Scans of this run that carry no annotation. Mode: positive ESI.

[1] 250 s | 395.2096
149.0047|412
178.0300|430
221.0818|359
279.0546|254
283.1924|394
290.1339|377
311.0028|342
343.2476|421
352.1901|456
353.3789|245
353.9852|368
356.2130|315
357.2091|219
375.2304|280
392.2043|359
393.2202|430
393.2546|254
395.2069|999

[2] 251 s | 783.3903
155.1328|999
173.0908|937
183.0628|718
233.1172|702
235.0869|608
249.0666|640
322.8289|702
376.1949|733
394.8889|858
410.7625|687
426.9775|843
492.8138|655
603.4697|655
617.6723|702
619.3354|796
664.3557|624
741.3900|733
780.8268|718

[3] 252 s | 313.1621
105.0364|319
111.1294|264
118.9888|245
153.0181|294
172.0920|282
212.1928|227
218.0176|245
246.2477|245
275.2045|233
282.0714|257
285.1550|288
289.0737|313
296.1549|227
298.9598|239
311.1544|294
311.1886|306
311.2541|313
313.1606|999

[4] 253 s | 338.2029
99.0399|824
110.0694|428
163.1158|650
209.1323|666
217.0607|682
225.0648|856
251.2007|809
277.1261|444
280.1627|491
287.1649|539
293.1792|523
296.0042|523
307.1607|555
312.0670|666
319.1951|539
321.2110|571
336.1773|634
336.2393|999

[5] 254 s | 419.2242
97.0985|207
120.0769|221
180.9524|221
213.1142|537
215.0685|221
227.1252|699
227.1471|261
231.1205|217
232.1211|226
245.1396|999
246.1349|212
281.9979|212
282.2152|305
305.1375|221
319.9247|192
358.2178|192
384.2320|192
401.2171|920

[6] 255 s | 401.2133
82.0303|325
138.0294|219
147.1062|455
157.0874|333
241.2020|203
259.0848|235
301.1492|439
335.1894|219
339.1545|309
340.1155|244
363.2076|300
370.1284|309
383.1601|292
383.1991|284
383.2263|341
399.1841|292
399.2198|317
401.2130|999

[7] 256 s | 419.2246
151.1137|394
167.0694|541
181.0462|568
183.1006|403
189.1254|412
231.1192|926
245.1330|715
247.1492|431
254.1399|559
261.1575|449
280.9630|403
283.0485|504
325.3982|376
401.2176|660
402.2246|999
403.2053|412
409.6901|504
417.2379|422

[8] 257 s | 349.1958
101.0586|417
112.9602|505
185.1098|230
234.0781|395
237.0625|472
247.1451|395
249.1139|439
286.8954|373
291.1553|362
292.1070|307
311.1292|406
312.0989|274
333.1661|450
338.3999|714
347.1778|494
347.2067|560
347.2586|406
349.1938|999

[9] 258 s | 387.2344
125.0941|552
143.1024|390
150.0658|357
189.1198|357
199.1266|390
220.0501|406
227.1238|317
247.0041|333
254.1619|382
258.0509|341
265.9109|439
269.9472|398
273.0922|333
275.1352|341
368.2810|406
385.1814|333
385.2637|349
387.2346|999

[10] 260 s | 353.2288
155.1005|100
190.0075|152
237.1481|121
241.2914|121
252.8784|112
285.1650|134
297.1798|88
299.6828|125
303.1624|152
313.1437|88
314.1800|143
315.9393|76
331.8234|137
342.2437|143
351.1858|79
351.2306|115
351.2903|70
353.2269|999

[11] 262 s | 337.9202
184.0415|540
237.2186|839
244.9594|679
277.2188|559
278.1308|999
295.6926|759
299.1456|280
315.1862|839
330.1107|100
335.1234|579
335.1598|720
336.1918|640
336.2757|520

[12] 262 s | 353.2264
117.9858|75
137.0630|126
152.0054|85
194.8667|85
217.9324|71
222.0890|121
232.1514|75
238.1514|73
256.2477|85
284.9164|98
296.2338|121
336.2393|98
337.1852|87
348.4240|82
351.1744|258
351.2189|167
351.2568|89
353.2303|999

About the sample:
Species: Homo sapiens
Instrument: maXis
Study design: Skin swab samples were collected from 17 facial spots of one volunteer every day for 10 days to map the skin surface chemistry over time. Beauty products used by the subject were also analysed to relate skin molecules to product exposure.
Preparation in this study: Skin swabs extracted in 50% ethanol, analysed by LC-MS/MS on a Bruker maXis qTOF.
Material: facial skin swab
Time: day 1
Study: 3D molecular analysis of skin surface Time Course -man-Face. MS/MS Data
